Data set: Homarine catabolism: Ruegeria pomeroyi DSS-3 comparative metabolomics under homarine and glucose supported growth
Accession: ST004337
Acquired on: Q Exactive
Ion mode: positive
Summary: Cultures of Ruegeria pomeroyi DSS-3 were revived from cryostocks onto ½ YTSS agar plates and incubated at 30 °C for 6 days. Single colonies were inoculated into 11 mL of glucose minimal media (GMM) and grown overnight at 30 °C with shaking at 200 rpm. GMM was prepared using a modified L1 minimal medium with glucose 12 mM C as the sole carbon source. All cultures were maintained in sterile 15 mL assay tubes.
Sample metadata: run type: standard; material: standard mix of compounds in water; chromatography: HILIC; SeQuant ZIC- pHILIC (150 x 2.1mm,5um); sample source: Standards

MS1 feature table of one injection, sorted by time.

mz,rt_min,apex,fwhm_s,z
138.0275,17.75,4.0e4,41,-
102.0222,17.75,2.5e4,14,-
282.9696,17.77,3.1e4,36,-
225.9841,17.77,2.3e4,11,-
91.0548,17.78,3.6e4,46,-
73.5325,17.78,3.1e4,23,-
135.1017,17.80,2.1e4,34,-
208.0394,17.82,2.4e4,23,-
184.0292,17.82,2.2e4,54,-
154.1227,17.82,2.1e4,7,-
95.0495,17.83,4.5e4,8,-
101.1077,17.83,4.1e4,25,-
84.0580,17.83,2.5e4,67,-
105.0427,17.85,5.9e4,34,-
256.2270,17.85,2.3e4,8,-
198.1489,17.86,3.4e4,107,-
82.0532,17.86,2.5e4,4,-
60.0674,17.89,6.4e4,33,-
164.0069,17.89,2.4e4,57,-
304.9926,17.89,2.2e4,8,-
390.9395,17.92,2.3e4,74,-
132.1020,17.94,2.6e4,58,-
72.0815,17.99,2.2e5,18,-
70.0659,17.99,1.1e5,23,-
120.0559,17.99,6.0e4,10,-
69.0455,17.99,4.2e4,21,-
236.0728,17.99,2.5e4,23,-
420.3318,17.99,2.3e4,68,-
97.0514,17.99,2.2e4,11,-
139.0867,17.99,2.1e4,10,-
112.0621,18.00,1.4e5,14,-
96.0449,18.00,8.2e4,22,-
96.0561,18.00,7.7e4,9,-
97.0401,18.00,6.6e4,33,-
85.0515,18.00,3.5e4,25,-
86.0970,18.00,3.2e4,13,-
359.1386,18.00,2.5e4,31,-
290.2688,18.00,2.4e4,54,-
105.0449,18.00,2.4e4,40,-
124.0758,18.00,2.3e4,22,-
